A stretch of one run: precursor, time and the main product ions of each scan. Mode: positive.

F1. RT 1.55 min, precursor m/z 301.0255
#mass,I
107.0641,5
108.0723,19
185.0860,44
186.0931,100
187.0931,11
204.0371,10
219.0459,9
221.0617,65
222.0666,6
223.0612,17

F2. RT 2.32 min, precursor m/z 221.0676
#mass,I
107.0654,34
108.0732,73
158.0769,5
159.0841,5
169.0675,7
170.0751,6
185.0858,59
186.0939,100
187.0963,10
221.0644,16

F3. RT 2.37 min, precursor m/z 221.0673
#mass,I
107.0655,29
108.0733,58
109.0750,6
159.0853,4
169.0666,6
170.0761,5
185.0862,64
186.0935,100
187.0978,5

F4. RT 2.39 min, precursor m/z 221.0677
#mass,I
107.0651,21
108.0729,75
159.0851,6
169.0673,6
170.0741,5
185.0861,74
186.0938,100

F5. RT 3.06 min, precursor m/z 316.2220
#mass,I
81.0760,8
84.0867,11
102.0967,100
103.0998,4
115.0436,13
123.1224,31
128.1131,10

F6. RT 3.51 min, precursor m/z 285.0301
#mass,I
80.0565,4
92.0547,68
93.0587,5
108.0496,88
109.0522,6
110.0644,11
130.0217,13
156.0158,100
157.0214,6
158.0089,4

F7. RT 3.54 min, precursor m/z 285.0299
#mass,I
92.0546,72
108.0492,100
109.0535,4
110.0646,12
120.0601,6
130.0209,12
156.0155,95
157.0184,6

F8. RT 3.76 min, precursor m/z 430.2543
#mass,I
81.0757,5
115.0433,12
123.1225,19
159.0696,48
216.1278,100
217.1304,12
242.1423,6

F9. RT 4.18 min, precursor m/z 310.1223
#mass,I
92.0537,12
108.0487,24
121.0320,8
127.0566,6
154.0641,10
156.0144,29
156.0573,7
156.0811,100
157.0873,16
158.0094,5
173.0630,8
197.0458,7
200.0303,6
218.0259,13
245.1086,14

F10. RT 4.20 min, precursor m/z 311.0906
#mass,I
92.0547,18
108.0494,34
141.0571,4
154.0650,11
155.0721,8
156.0154,41
156.0812,100
157.0843,7
173.0624,7
218.0272,7
245.1070,13

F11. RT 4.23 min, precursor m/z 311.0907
#mass,I
92.0548,23
108.0494,37
127.0549,4
141.0578,4
154.0654,11
155.0731,8
156.0157,39
156.0812,100
157.0837,5
173.0625,8
218.0266,8
230.0838,5
245.1068,10

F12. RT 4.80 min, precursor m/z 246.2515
#mass,I
70.0733,39
88.0811,46
102.0975,30
106.0920,72
184.2112,26
228.2350,100
229.2377,16

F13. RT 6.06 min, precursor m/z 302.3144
#mass,I
88.0800,31
106.0918,49
284.2975,100

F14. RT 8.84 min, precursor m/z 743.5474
#mass,I
99.0879,24
108.0910,30
115.0804,28
117.0956,100
157.1107,28
166.1315,20
175.1374,45
186.1273,35
215.1518,23
233.1783,65
273.1879,31
313.2020,19
331.2165,22
351.2306,19
380.2486,21
385.2454,31
389.2562,57
390.2513,18
409.7742,35
438.2896,25
438.7908,21
447.2914,60
467.3104,34
496.3308,24
496.8239,18
505.3355,35
525.3557,45
525.8508,31
545.3599,26
554.3709,43
563.3784,45
621.4168,42
679.4602,37
737.5027,70
738.5052,27

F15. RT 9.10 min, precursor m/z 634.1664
#mass,I
73.0543,15
87.0490,15
117.0943,10
167.0566,11
223.0667,42
224.0684,36
225.0640,46
226.0655,17
227.0432,23
267.0025,7
285.0135,29
286.0125,28
287.0129,43
288.0136,19
299.0644,41
300.0683,31
301.0642,50
302.0613,27
303.0624,12
355.0742,35
356.0710,64
357.0689,100
358.0704,92
359.0325,9
359.0662,31
360.0247,13
361.0279,36
362.0244,21
363.0297,10
372.1058,14
373.1009,25
374.0987,18
375.0818,11
430.0854,8
431.0891,13
432.0885,11

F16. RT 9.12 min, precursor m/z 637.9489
#mass,I
87.0498,100
88.0547,9
115.0797,11
117.0969,20
137.1106,14
157.1254,10
175.1363,22
203.1340,9
233.1741,10
457.2852,9
525.3472,12
533.3361,10
617.4097,14
635.1492,76
636.1482,30

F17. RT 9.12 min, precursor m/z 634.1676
#mass,I
73.0533,18
87.0499,90
117.0977,29
175.1342,20
203.1326,16
223.0666,59
224.0709,37
225.0653,36
226.0453,18
226.0627,22
227.0435,27
233.1808,22
283.0565,16
285.0106,29
286.0137,22
287.0108,43
288.0125,14
299.0634,27
300.0710,38
301.0614,20
302.0602,32
355.0746,50
356.0777,61
357.0678,100
358.0683,81
359.0693,54
360.0355,17
361.0309,24
363.0183,16
372.0991,21
373.0986,34
374.0980,19
375.0918,18
431.0905,15
433.0815,17
631.3881,17

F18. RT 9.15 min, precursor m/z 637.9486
#mass,I
87.0493,100
99.0859,19
115.0818,11
117.0978,47
145.0905,25
175.1395,31
233.1788,15
284.8181,18
409.2850,11
417.2466,19
475.3015,16
525.3562,12
617.4128,16
617.9056,13
635.1499,28
636.1481,25

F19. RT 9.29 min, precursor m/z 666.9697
#mass,I
87.0498,100
99.0854,9
117.0956,17
157.1292,8
175.1390,21
200.1238,12
203.1339,17
204.1335,10
233.1780,11
332.0983,9
346.7880,8
646.4283,14
646.9379,8
649.4249,8

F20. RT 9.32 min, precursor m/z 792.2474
#mass,I
99.0865,54
108.0897,26
115.0799,28
117.0956,100
137.1128,18
157.1272,51
166.1315,26
175.1378,76
186.1283,43
206.1472,17
233.1785,49
313.2053,28
344.2226,20
419.2625,27
424.2719,34
447.2987,22
453.2936,19
467.3147,21
467.8067,19
477.3038,43
482.3189,21
482.8170,28
505.3347,25
535.3462,29
563.3820,30
593.3937,20
598.4056,21
621.4260,26
651.4297,26
663.4397,19
679.4624,32
680.4493,21
709.4727,27
724.4943,20
737.5045,35
767.5312,21

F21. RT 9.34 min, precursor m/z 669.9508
#mass,I
87.0492,100
99.0858,13
108.0911,16
117.0954,20
184.8935,13
332.0931,13
371.2394,13
399.2302,13
511.3353,14
534.3386,16
591.3752,19
646.4348,21
646.9286,14

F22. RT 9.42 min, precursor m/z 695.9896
#mass,I
87.0499,100
99.0862,14
117.0966,35
133.0900,10
145.0905,13
157.1269,13
173.1024,8
175.1399,31
186.1297,9
203.1303,32
233.1771,15
261.1697,12
331.2122,12
359.2115,9
389.2562,10
410.2620,8
438.7917,13
439.2828,8
447.2946,10
460.3085,9
475.3010,8
491.3099,8
505.3437,9
516.3550,9
612.4105,8
675.4506,9
675.9689,8

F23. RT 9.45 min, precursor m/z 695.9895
#mass,I
81.0375,10
87.0488,100
99.0862,13
108.0933,9
115.0799,16
117.0954,16
145.0907,18
157.1272,15
175.1385,27
184.8918,13
203.1302,31
233.1791,16
284.8188,8
291.2170,10
313.2117,10
359.2054,9
409.2713,12
417.2441,9
425.9468,9
447.2967,11
467.3159,9
468.2984,10
475.2915,9
496.8351,8
525.3665,9
526.3552,10
563.3758,14
670.4415,12
675.4518,15
679.4615,10
693.4556,15

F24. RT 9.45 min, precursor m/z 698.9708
#mass,I
87.0492,100
115.0814,18
117.0968,20
133.0907,10
157.1279,10
175.1367,9
184.0802,12
186.1266,10
200.1257,11
203.1315,35
261.1778,11
291.2216,10
341.1979,10
359.2003,12
417.2483,22
447.2924,10
621.4199,13
649.4288,10
675.4526,20
675.9470,10
676.4582,15
695.4858,10
695.7274,19
695.9722,42
696.2189,48
696.4665,34
696.7163,24
696.9684,12

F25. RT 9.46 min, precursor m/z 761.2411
#mass,I
87.0510,17
99.0848,40
108.0932,28
115.0788,26
117.0955,100
137.1099,19
157.1272,23
166.1335,22
175.1364,76
186.1281,65
215.1519,19
233.1770,47
291.2223,25
331.2164,17
380.2492,25
389.2572,32
409.2703,56
429.2742,18
438.2926,49
447.2929,55
448.3023,20
467.3127,39
467.8185,28
496.3326,24
496.8352,20
505.3339,42
525.3491,34
525.8538,41
554.3758,34
563.3766,37
612.4181,20
621.4188,37
622.4258,23
679.4601,42
737.5060,58
757.5264,20

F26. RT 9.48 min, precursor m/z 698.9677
#mass,I
87.0495,100
117.0954,29
175.1399,20
184.8907,13
203.1325,19
233.1770,17
533.3253,12
554.3680,12
675.4595,13
675.9576,13
695.4856,25
695.7257,31
695.9675,64
696.2171,43
696.4686,36
696.7218,31
697.2208,12

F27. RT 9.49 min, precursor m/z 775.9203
#mass,I
87.0481,45
99.0837,29
108.0895,30
117.0953,95
157.1275,65
175.1373,100
179.1212,40
186.1302,34
215.1651,36
233.1774,77
291.2189,31
389.2529,50
409.2633,32
409.7714,29
431.2835,54
433.2863,32
438.2912,60
447.2953,45
460.3013,65
460.8102,38
467.3104,85
467.8184,33
489.3247,52
489.8316,35
491.3249,33
496.3297,42
496.8312,28
505.3322,41
518.3413,40
518.8380,29
525.3513,52
576.3879,31
607.4080,34
621.4174,31
723.4926,42
737.5045,39

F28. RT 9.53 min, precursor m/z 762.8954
#mass,I
87.0500,31
99.0847,27
108.0911,33
115.0808,36
117.0963,100
137.1109,20
157.1103,20
157.1254,37
175.1358,79
186.1278,51
233.1777,40
313.2018,27
331.2099,20
351.2305,23
380.2484,32
389.2533,36
409.2723,29
438.2923,42
438.7894,27
447.2963,76
448.3032,20
467.3102,48
467.8141,19
496.3316,56
496.8321,18
505.3362,44
525.3525,36
525.8533,33
554.3757,32
563.3818,44
583.3971,26
621.4202,43
622.4214,18
679.4627,42
737.5045,60
738.5013,23

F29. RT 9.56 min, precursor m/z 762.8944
#mass,I
87.0501,35
99.0858,56
108.0907,41
115.0795,44
117.0961,100
157.1077,35
157.1269,63
175.1364,92
186.1269,25
215.1464,29
233.1780,62
291.2205,27
371.2435,22
380.2500,40
389.2509,43
409.2715,50
438.2875,47
438.7934,25
447.2929,68
448.2985,22
467.3138,27
467.8102,35
496.3338,53
496.8391,33
505.3359,61
525.3532,47
525.8524,28
554.3781,28
563.3783,48
583.3901,23
612.4161,21
621.4177,62
679.4605,69
680.4692,21
737.5009,68
738.5095,31

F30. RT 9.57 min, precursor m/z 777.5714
#mass,I
99.0847,60
108.0912,19
115.0808,24
117.0954,100
137.1105,25
157.1271,50
175.1375,80
186.1288,34
215.1682,22
233.1790,39
375.2439,18
389.2563,23
409.2690,29
433.2764,24
438.2835,21
447.2970,23
467.3120,25
489.3251,27
491.3221,24
496.3222,22
505.3374,31
518.3457,22
518.8488,19
525.3499,34
547.3690,20
549.3636,21
554.3766,21
563.3777,36
576.3906,21
583.3965,25
607.3975,31
621.4180,30
665.4463,25
679.4610,43
723.4805,25
737.5109,31

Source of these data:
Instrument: impact
Method: LC-MS C18 positive ESI, maXis Impact
Run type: blank
